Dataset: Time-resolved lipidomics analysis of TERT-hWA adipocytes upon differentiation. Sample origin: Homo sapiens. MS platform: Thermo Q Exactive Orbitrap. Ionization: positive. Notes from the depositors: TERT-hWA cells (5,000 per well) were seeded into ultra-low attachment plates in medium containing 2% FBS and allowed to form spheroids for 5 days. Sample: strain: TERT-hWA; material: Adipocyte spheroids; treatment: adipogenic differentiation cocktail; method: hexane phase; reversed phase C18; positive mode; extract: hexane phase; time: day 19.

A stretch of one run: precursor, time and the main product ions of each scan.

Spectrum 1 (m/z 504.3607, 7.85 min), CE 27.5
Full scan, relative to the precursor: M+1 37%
mz: 347.1771,232.9083,97.0077,300.8963,403.2396,407.2352,164.9207,96.9224,232.8978,382.8769
relative abundance: 999,678,243,208,201,199,183,138,123,103

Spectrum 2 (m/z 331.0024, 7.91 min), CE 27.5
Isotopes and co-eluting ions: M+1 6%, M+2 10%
mz: 98.9847,159.0419,80.9485,176.9893,97.0070,174.9925,204.9130,237.0478,178.9023,90.9773
relative abundance: 999,267,192,145,81,55,45,45,44,43

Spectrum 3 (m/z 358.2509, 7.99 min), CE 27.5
mz: 65.9422,91.0549,164.9205,149.0238,215.0833,65.9402,222.8797,275.1409,97.0086,97.0056
relative abundance: 999,939,708,586,575,568,401,278,204,177

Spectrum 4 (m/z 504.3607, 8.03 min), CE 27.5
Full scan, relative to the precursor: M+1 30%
mz: 347.1776,232.9081,403.2412,300.8958,97.0069,96.9223,164.9208,407.2341,291.1149,232.8978
relative abundance: 999,551,389,365,286,275,245,234,182,124

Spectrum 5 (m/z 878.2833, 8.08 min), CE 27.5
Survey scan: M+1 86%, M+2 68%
mz: 97.0088,226.9519,158.9643,97.0054,216.9231,355.0700,90.9773,228.9043,83.8929,567.7917
relative abundance: 999,705,613,572,511,403,359,308,276,259

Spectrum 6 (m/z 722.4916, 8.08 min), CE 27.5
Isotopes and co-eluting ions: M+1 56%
mz: 621.3715,565.3092,677.4335,547.2983,603.3611,509.2469,415.2030,491.2349,97.0070,659.4198
relative abundance: 999,887,412,375,327,313,264,208,167,164

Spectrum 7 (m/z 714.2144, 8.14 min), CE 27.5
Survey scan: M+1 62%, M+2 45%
mz: 97.0064,355.0693,539.7178,539.0841,701.3083,237.2314,404.7774,237.2174,137.8174,206.8825
relative abundance: 999,441,396,376,369,350,342,328,321,320

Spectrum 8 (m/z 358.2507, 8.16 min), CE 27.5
mz: 91.0548,215.0833,164.9205,149.0235,97.0078,222.8794,90.9773,275.1413,191.0705,292.2789
relative abundance: 999,810,660,624,396,226,191,188,179,163

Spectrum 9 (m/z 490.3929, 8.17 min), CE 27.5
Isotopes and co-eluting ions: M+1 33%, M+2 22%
mz: 66.0121,218.9200,158.9643,226.9520,90.9773,82.9456,97.0080,66.0140,80.9484,306.8528
relative abundance: 999,906,629,514,472,443,361,248,168,122

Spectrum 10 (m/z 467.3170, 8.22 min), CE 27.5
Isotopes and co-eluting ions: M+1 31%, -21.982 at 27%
mz: 467.3177,97.0083,80.9486,90.9772,97.0055,202.7964,135.0032,68.0047,62.9763
relative abundance: 999,143,130,73,49,49,48,43,42

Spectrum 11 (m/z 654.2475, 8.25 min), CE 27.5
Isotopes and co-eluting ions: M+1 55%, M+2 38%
mz: 97.0082,581.2434,645.7717,242.8189,127.9101,198.9289,68.0664,525.1794
relative abundance: 999,441,377,346,332,306,284,284

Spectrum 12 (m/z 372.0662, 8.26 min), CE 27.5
mz: 98.9846,147.0655,129.0549,91.0580,174.9921,97.0077,82.9455,90.9773,148.0688,107.9674
relative abundance: 999,995,993,928,873,849,815,800,594,447

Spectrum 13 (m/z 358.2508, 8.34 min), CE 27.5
mz: 91.0549,164.9208,215.0835,222.8798,149.0235,275.1407,97.0083,159.0208,271.1455,345.1528
relative abundance: 999,663,530,464,398,289,243,161,153,152

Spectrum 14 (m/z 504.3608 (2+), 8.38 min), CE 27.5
mz: 347.1776,232.9080,403.2403,300.8959,463.2980,164.9205,96.9222,232.8975,97.0090,407.2340
relative abundance: 999,864,822,818,214,202,199,186,180,130

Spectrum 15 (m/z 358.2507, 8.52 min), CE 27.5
mz: 91.0549,215.0831,164.9210,149.0237,222.8797,97.0063,275.1415,97.0092,96.9226,331.2023
relative abundance: 999,578,510,421,293,228,165,165,144,119

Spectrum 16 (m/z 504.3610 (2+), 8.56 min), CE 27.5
mz: 347.1772,232.9086,403.2391,300.8957,97.0056,407.2344,164.9205,96.9225,232.8978,463.2977
relative abundance: 999,814,680,637,318,280,249,238,229,216

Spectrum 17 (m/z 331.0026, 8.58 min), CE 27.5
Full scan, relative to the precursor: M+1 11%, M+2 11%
mz: 98.9847,159.0419,80.9485,176.9894,97.0072,174.9923,215.0836,204.9134,275.1414,100.9889
relative abundance: 999,262,172,119,82,74,44,40,35,31

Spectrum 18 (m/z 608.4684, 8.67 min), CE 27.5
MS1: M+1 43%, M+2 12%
mz: 506.3641,460.3206,65.8951,488.3535,548.4094,97.0083,580.4373,65.8932,97.0052,462.3377
relative abundance: 999,475,445,259,189,169,116,95,84,73

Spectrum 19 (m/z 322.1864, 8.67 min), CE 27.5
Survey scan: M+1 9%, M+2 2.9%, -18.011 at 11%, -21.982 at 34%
mz: 187.0967,97.0063,198.9327,97.0089,205.0578,203.0913,95.8590,214.8475,120.9268,144.1584
relative abundance: 999,783,436,395,392,384,367,360,342,337

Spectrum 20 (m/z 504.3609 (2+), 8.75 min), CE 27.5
mz: 347.1770,232.9083,300.8952,403.2411,97.0063,407.2348,463.2970,96.9223,459.3038,232.8969
relative abundance: 999,939,850,515,280,254,248,238,188,178

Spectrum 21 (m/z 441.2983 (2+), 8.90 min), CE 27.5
mz: 441.2980,97.0073,90.9772,158.9644,334.7278,102.0919,229.6221,315.1569,102.8665,284.6830
relative abundance: 999,224,183,109,97,89,59,44,43,41

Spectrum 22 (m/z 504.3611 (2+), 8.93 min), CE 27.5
mz: 347.1774,232.9080,403.2406,300.8955,97.0072,151.0967,407.2348,463.2973,96.9223,164.9207
relative abundance: 999,808,802,763,539,264,240,236,212,206

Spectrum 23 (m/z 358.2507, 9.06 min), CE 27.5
mz: 91.0548,215.0834,164.9208,149.0236,97.0076,222.8794,275.1406,159.0208,312.8072,311.2385
relative abundance: 999,533,438,381,316,299,191,137,101,95

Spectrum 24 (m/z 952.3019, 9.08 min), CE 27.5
mz: 97.0081,226.9521,90.9773,158.9640,927.7177,822.1262,866.8112,327.2081,95.0171,608.6922
relative abundance: 999,880,668,496,458,447,424,418,417,415

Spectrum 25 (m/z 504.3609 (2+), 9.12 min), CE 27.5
mz: 151.0967,347.1775,232.9084,403.2398,89.0604,300.8957,97.0088,96.9223,232.8968,463.2974
relative abundance: 999,360,329,288,243,189,154,128,113,93

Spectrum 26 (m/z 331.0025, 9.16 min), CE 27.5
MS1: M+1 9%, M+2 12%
mz: 98.9847,159.0419,80.9485,97.0065,176.9895,174.9925,90.9773,116.9951,215.0833,159.0206
relative abundance: 999,282,132,91,85,62,33,32,27,27

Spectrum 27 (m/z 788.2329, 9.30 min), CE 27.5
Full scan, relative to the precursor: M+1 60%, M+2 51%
mz: 226.9521,243.9424,97.0061,158.9643,389.8031,135.0875,121.1519,118.9968,135.1261,78.0365
relative abundance: 999,284,264,260,174,170,166,164,156,146

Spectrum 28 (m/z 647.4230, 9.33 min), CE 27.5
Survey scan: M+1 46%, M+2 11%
mz: 647.4235,479.2350,71.9360,423.1714,71.9337,97.0084,535.2990,57.0707,405.3315,187.8191
relative abundance: 999,64,40,36,17,17,11,10,6,6

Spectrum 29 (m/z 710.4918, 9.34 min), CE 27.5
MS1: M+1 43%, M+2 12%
mz: 647.4232,591.3602,97.0057,535.2997,97.0090,479.2336,484.5473,158.9643,529.8798,71.9357
relative abundance: 999,238,95,73,65,49,44,35,34,33

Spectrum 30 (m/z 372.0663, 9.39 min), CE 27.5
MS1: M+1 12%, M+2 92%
mz: 82.9456,97.0058,147.0654,107.9674,129.0551,327.0787,98.9848,159.0419,97.0091,90.9774
relative abundance: 999,959,947,735,722,702,585,568,501,444

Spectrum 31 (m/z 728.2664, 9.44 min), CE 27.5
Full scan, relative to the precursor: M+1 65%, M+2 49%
mz: 97.0067,707.9081,678.8081,387.3084,273.9484,113.9298,226.9512,532.8069,336.8274,127.9311
relative abundance: 999,478,449,444,442,434,424,422,413,412

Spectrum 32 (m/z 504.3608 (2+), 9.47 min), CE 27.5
mz: 300.8956,347.1773,232.9082,97.0076,299.0621,403.2403,167.0558,300.0623,96.9223,416.0383
relative abundance: 999,873,810,758,554,477,425,409,313,270

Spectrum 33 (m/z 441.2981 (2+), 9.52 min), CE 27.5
mz: 441.2985,90.9773,97.0061,158.9645,102.0919,97.0094,315.1572,229.6666,216.1237,334.7277
relative abundance: 999,152,147,137,125,67,67,55,50,40

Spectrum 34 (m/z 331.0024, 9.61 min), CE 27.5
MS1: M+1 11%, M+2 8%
mz: 98.9847,159.0421,80.9485,176.9895,174.9925,97.0082,116.9951,215.0833,204.9136,235.1230
relative abundance: 999,290,127,98,83,62,33,32,29,29

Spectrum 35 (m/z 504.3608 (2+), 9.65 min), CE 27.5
mz: 347.1772,232.9082,300.8953,403.2401,97.0067,300.0629,299.0623,96.9224,167.0560,407.2352
relative abundance: 999,909,715,630,559,468,398,391,345,305

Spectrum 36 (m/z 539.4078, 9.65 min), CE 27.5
mz: 539.4084,301.0587,300.0623,302.0597,299.0628,167.0557,418.0349,91.0580,362.0262,209.1027
relative abundance: 999,417,322,250,224,192,129,102,98,95

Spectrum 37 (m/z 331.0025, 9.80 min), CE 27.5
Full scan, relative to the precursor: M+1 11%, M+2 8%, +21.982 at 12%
mz: 98.9847,159.0420,80.9485,176.9898,174.9926,204.9134,159.0208,97.0059,100.9891,97.0087
relative abundance: 999,252,104,98,75,42,40,39,36,34

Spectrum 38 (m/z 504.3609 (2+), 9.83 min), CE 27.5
mz: 232.9084,300.8957,347.1778,403.2412,97.0085,96.9223,232.8968,459.3023,164.9208,300.0629
relative abundance: 999,991,777,587,411,286,228,208,176,170

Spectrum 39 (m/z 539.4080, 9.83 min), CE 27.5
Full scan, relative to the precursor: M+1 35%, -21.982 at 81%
mz: 539.4078,97.0074,300.0618,301.0592,357.2043,59.9341,418.0328,299.0623,371.2209,59.9327
relative abundance: 999,184,113,70,67,52,50,45,40,36

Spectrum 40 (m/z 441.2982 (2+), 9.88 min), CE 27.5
mz: 441.2983,66.4139,90.9772,102.0918,158.9644,97.0083,315.1575,66.4118,334.7275,66.4153
relative abundance: 999,192,134,107,97,95,87,78,70,55

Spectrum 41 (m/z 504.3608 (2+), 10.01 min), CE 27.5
mz: 300.8955,232.9085,347.1778,403.2392,97.0070,232.8970,96.9224,407.2357,164.9206,463.2962
relative abundance: 999,846,760,399,280,268,244,170,151,133

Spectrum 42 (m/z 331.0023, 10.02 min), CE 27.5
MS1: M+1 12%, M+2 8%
mz: 98.9847,159.0418,176.9893,97.0074,80.9485,174.9926,215.0831,237.0477,159.0210,249.1425
relative abundance: 999,225,132,122,93,55,38,34,29,24

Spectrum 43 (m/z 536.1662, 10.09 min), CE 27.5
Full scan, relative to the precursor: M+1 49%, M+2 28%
mz: 299.0622,167.0558,341.1096,344.9774,415.0368,91.0580,359.1198,239.0953,281.0510,359.0288
relative abundance: 999,311,187,164,159,127,119,119,118,105

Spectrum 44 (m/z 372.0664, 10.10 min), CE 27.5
mz: 98.9847,129.0549,147.0653,327.0783,101.0602,174.9924,107.9673,90.9773,97.0087,97.0057
relative abundance: 999,887,843,677,659,647,635,616,595,542

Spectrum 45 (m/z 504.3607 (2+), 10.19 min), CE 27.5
mz: 232.9083,300.8952,347.1768,403.2396,96.9224,97.0056,151.0968,232.8969,97.0091,407.2361
relative abundance: 999,743,697,446,321,290,258,212,177,150

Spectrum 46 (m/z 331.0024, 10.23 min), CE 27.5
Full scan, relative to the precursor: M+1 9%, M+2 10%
mz: 98.9847,65.8817,159.0420,176.9897,80.9485,174.9928,97.0081,116.9950,216.0867,90.9773
relative abundance: 999,250,232,102,100,68,59,32,26,24

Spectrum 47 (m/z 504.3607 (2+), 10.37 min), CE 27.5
mz: 347.1774,232.9082,300.8955,151.0967,97.0062,403.2397,232.8971,89.0603,96.9223,407.2349
relative abundance: 999,804,759,723,523,381,302,281,237,237

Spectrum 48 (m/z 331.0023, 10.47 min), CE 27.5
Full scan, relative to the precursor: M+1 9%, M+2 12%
mz: 98.9847,159.0419,66.0100,176.9896,80.9485,97.0070,215.0837,174.9926,159.0210,116.9952
relative abundance: 999,294,238,149,108,78,46,40,35,29

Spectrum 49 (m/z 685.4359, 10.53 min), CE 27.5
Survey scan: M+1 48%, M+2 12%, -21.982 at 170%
mz: 685.4368,685.5593,685.3138,685.5345
relative abundance: 999,7,7,6

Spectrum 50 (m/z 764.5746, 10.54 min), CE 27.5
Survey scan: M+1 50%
mz: 102.1283,60.0816
relative abundance: 999,49

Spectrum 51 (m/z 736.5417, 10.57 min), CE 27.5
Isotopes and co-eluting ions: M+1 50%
mz: 74.0972
relative abundance: 999

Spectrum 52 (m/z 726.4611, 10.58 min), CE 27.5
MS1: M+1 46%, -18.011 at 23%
mz: 685.4364,685.4965,97.0086
relative abundance: 999,38,34

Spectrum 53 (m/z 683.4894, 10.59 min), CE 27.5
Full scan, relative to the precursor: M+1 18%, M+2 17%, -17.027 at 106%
mz: 497.2734,554.3392,498.2760,553.3357,610.4020,496.2704,609.3991,666.4655,614.3967,97.0057
relative abundance: 999,926,845,665,504,316,218,192,181,139

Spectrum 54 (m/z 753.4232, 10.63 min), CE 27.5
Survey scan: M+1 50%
mz: 685.4362,88.1127,89.1161,72.0815,90.0919,745.4944,89.1078,97.0060
relative abundance: 999,187,63,35,34,30,28,25

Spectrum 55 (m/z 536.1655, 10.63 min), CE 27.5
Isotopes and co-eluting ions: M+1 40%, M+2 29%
mz: 299.0621,167.0558,97.0087,415.0385,239.0951,209.1026,281.0505,439.2037,344.9775,359.0283
relative abundance: 999,320,224,210,162,145,144,126,117,115

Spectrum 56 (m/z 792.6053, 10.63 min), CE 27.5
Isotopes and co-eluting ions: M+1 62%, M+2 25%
mz: 130.1593,88.1128,97.0064
relative abundance: 999,32,23

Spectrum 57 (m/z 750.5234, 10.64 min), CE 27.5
mz: 88.1127,88.0764
relative abundance: 999,31

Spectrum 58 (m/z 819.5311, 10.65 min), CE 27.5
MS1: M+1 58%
mz: 685.4360,157.0838,97.0069,726.4598,685.4971,745.4896,645.9883,320.9019
relative abundance: 999,547,52,34,30,24,23,22

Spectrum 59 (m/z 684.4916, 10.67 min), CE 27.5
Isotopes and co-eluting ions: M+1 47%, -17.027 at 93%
mz: 498.2759,555.3416,97.0079,554.3394,499.2795,611.4058,216.9234,226.9520,218.9201,553.3344
relative abundance: 999,972,906,739,733,609,553,465,406,272

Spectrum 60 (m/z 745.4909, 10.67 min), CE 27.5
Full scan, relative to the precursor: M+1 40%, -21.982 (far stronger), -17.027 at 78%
mz: 685.4363,82.9456,687.4427,83.0610,97.0066,80.9485,341.0060,527.4453,320.0639,458.4792
relative abundance: 999,437,383,308,140,108,88,86,81,78

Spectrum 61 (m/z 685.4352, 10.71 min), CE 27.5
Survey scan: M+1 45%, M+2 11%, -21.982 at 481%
mz: 685.4370,685.3138,685.5591,685.5344
relative abundance: 999,7,6,6

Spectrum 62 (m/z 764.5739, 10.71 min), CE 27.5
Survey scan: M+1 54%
mz: 102.1283,60.0816
relative abundance: 999,46

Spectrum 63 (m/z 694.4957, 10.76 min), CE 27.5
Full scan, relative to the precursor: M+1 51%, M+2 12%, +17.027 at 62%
mz: 495.2668,551.3293,607.3920,439.2040,663.4550,611.3866,555.3245,667.4489,55.0296,226.9517
relative abundance: 999,819,429,117,105,99,85,48,44,30

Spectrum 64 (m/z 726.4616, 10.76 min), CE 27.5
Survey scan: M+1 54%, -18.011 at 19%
mz: 685.4364,97.0067,685.4973,226.9515,216.9236
relative abundance: 999,105,37,25,21

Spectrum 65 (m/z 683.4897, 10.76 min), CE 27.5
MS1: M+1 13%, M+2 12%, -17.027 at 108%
mz: 554.3395,498.2758,497.2734,610.4007,553.3359,496.2703,666.4615,609.3997,97.0057,97.0092
relative abundance: 999,772,747,608,555,318,218,185,180,119

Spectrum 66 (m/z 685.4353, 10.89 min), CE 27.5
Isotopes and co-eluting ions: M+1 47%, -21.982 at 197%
mz: 685.4367,65.9436
relative abundance: 999,9

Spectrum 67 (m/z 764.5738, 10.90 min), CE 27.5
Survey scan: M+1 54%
mz: 102.1283,60.0816
relative abundance: 999,45

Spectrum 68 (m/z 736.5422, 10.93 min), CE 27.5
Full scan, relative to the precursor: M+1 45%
mz: 74.0972,495.2659,551.3304
relative abundance: 999,33,25

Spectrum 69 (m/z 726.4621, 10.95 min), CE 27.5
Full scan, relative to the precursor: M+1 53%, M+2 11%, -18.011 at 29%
mz: 685.4359,97.0078,158.9638,623.8223,227.7926,321.2464,111.9261,144.9263,97.9611,300.0991
relative abundance: 999,201,83,69,66,66,57,56,54,53

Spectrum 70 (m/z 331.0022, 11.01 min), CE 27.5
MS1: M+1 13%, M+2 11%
mz: 98.9847,159.0418,176.9896,80.9485,97.0065,174.9924,215.0838,204.9138,100.9889,237.0470
relative abundance: 999,206,153,123,92,60,37,34,29,28

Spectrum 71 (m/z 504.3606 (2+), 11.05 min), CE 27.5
mz: 232.9081,300.8959,347.1776,97.0083,403.2391,232.8969,89.0604,151.0969,164.9209,407.2355
relative abundance: 999,991,986,423,374,327,269,229,224,222

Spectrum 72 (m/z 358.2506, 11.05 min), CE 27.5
mz: 91.0549,164.9206,215.0834,97.0082,275.1411,149.0236,222.8794,159.0210,235.8886,150.0984
relative abundance: 999,628,572,481,265,264,224,154,139,123

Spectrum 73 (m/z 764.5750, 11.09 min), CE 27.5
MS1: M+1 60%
mz: 102.1283,60.0816,97.0080
relative abundance: 999,49,25

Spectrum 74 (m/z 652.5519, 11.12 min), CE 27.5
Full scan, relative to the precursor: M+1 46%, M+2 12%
mz: 97.0079,226.9517,128.9537,601.7794,355.1650,264.9287,418.2681,524.3805,247.1271,61.9435
relative abundance: 999,834,767,588,546,535,497,486,427,423

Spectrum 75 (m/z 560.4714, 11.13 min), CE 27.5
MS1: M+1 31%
mz: 102.1282,97.0082,288.9223,220.9346,97.0054,414.0003,411.4508,138.8766,419.6854,242.0884
relative abundance: 999,824,692,425,420,372,335,332,315,309

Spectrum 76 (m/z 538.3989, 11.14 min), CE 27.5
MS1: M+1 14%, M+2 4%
mz: 538.3990,299.0621,264.2692,216.9234,97.0075,301.0602,80.9486,223.0643,167.0555,283.2837
relative abundance: 999,98,96,92,72,68,65,44,43,43

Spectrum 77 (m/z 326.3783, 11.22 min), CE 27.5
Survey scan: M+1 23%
mz: 326.3785,98.9847,159.0419,174.9925,66.0061,59.0500,97.0060,66.0081,235.0503,97.0094
relative abundance: 999,407,101,78,64,42,28,28,18,15

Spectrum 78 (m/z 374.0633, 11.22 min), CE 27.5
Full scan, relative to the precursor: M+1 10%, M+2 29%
mz: 97.0068,98.9848,102.1283,174.9925,337.9057,213.1852,297.7718,119.9400,94.9086,120.8948
relative abundance: 999,703,250,241,235,233,226,213,203,193

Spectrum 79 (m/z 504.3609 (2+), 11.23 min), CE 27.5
mz: 232.9083,300.8958,347.1774,403.2401,232.8969,97.0065,96.9224,407.2352,463.2977,519.3607
relative abundance: 999,910,720,381,349,321,316,230,171,165

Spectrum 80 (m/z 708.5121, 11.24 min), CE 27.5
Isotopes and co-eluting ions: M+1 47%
mz: 495.2668,551.3293,607.3919,439.2040,663.4537,611.3872,555.3240,667.4488,55.0294
relative abundance: 999,876,453,140,111,106,80,63,58

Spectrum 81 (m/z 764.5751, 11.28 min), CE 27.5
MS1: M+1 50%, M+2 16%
mz: 102.1282,66.0031,500.3962,60.0816,97.0078,101.1078
relative abundance: 999,78,43,41,25,23

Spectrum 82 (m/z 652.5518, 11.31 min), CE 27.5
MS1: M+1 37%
mz: 97.0062,264.9288,508.1535,524.6037,258.1046,422.7601,422.0725,568.0737,603.7689,329.8294
relative abundance: 999,296,229,227,227,220,217,214,210,209

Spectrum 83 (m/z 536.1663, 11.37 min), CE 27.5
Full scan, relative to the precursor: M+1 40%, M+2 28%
mz: 299.0623,167.0558,344.9766,415.0378,341.1084,209.1024,91.0579,281.0510,239.0954,359.0278
relative abundance: 999,322,218,146,128,125,124,122,116,102

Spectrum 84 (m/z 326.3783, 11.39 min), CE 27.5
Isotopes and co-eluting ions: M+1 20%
mz: 326.3785,98.9847,159.0419,174.9925,59.0500,97.0068,116.9951,117.0915,80.9486,172.2066
relative abundance: 999,406,102,79,37,23,22,17,17,14

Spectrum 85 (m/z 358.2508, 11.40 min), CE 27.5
mz: 66.0071,91.0549,215.0833,164.9208,66.0051,275.1409,222.8795,97.0085,149.0238,97.0056
relative abundance: 999,959,832,777,475,409,375,313,303,240

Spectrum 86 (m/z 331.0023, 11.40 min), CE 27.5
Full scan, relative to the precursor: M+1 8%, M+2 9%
mz: 98.9847,159.0420,176.9895,80.9486,97.0076,174.9926,215.0834,159.0211,216.0872,237.0475
relative abundance: 999,218,106,95,86,57,43,29,26,25

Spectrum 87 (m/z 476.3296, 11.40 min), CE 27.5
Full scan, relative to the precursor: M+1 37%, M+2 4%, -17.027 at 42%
mz: 347.1773,403.2396,407.2349,291.1148,97.0068,89.0603,463.2975,128.9535,90.9772,133.0861
relative abundance: 999,244,218,169,131,125,115,104,79,77

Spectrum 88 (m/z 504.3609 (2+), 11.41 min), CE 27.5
mz: 347.1770,232.9083,300.8952,403.2403,97.0085,96.9223,407.2366,232.8977,459.3018,106.9511
relative abundance: 999,980,797,609,501,394,330,286,258,219

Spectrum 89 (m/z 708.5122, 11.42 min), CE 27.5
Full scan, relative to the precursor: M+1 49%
mz: 495.2667,551.3293,607.3918,663.4540,439.2043,611.3866,555.3242,667.4493,55.0295
relative abundance: 999,878,469,137,125,94,82,64,55

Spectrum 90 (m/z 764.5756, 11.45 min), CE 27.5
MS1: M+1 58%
mz: 102.1283,60.0816,101.1079,97.0080
relative abundance: 999,45,40,23

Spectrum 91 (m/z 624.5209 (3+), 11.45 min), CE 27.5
mz: 226.9517,353.2689,216.9229,352.8977,381.3003,519.4422,158.9642,547.4736,362.9270,198.9567
relative abundance: 999,753,667,229,228,220,174,79,46,44

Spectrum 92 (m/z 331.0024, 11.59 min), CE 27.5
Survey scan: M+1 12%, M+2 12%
mz: 98.9847,159.0421,176.9895,80.9486,97.0066,174.9923,116.9952,204.9136,215.0836,159.0206
relative abundance: 999,258,125,109,92,51,35,32,28,26

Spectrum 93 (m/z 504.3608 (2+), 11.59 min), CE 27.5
mz: 232.9083,300.8956,347.1768,403.2393,96.9224,232.8971,164.9204,97.0087,407.2346,97.0060
relative abundance: 999,912,737,399,382,350,274,225,223,198

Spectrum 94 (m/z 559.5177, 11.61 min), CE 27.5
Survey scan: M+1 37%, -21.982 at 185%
mz: 559.5183,97.0088
relative abundance: 999,7

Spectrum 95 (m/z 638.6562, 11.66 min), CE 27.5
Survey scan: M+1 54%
mz: 102.1283,60.0816,97.0072
relative abundance: 999,42,24

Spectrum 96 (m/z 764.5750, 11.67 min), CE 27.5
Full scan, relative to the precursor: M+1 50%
mz: 102.1282,101.1078,60.0815,97.0072,216.0636
relative abundance: 999,40,34,32,27

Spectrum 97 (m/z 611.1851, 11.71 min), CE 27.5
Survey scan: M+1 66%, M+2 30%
mz: 74.0972,356.0710,91.0581,355.0705,239.0950,285.0103,300.0624,286.0108,299.0620,416.1287
relative abundance: 999,798,496,428,385,219,200,182,179,146

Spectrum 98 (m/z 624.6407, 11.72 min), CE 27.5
mz: 88.1127,226.9518,216.9230,65.9678,158.9644,90.9772,299.3060,282.2797,80.9486,97.0086
relative abundance: 999,309,232,133,94,83,47,47,38,36

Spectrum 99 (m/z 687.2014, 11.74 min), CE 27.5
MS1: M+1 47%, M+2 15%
mz: 91.0580,361.0258,360.0293,359.0287,362.0273,239.0952,167.0556,225.0433,73.0474,133.1046
relative abundance: 999,784,659,534,487,467,338,322,320,317

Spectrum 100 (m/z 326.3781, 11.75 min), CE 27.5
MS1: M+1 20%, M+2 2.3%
mz: 326.3785,98.9847,159.0420,174.9925,97.0075,59.0500,88.0762,235.0507,57.0707,117.0913
relative abundance: 999,539,130,111,32,32,19,15,14,12
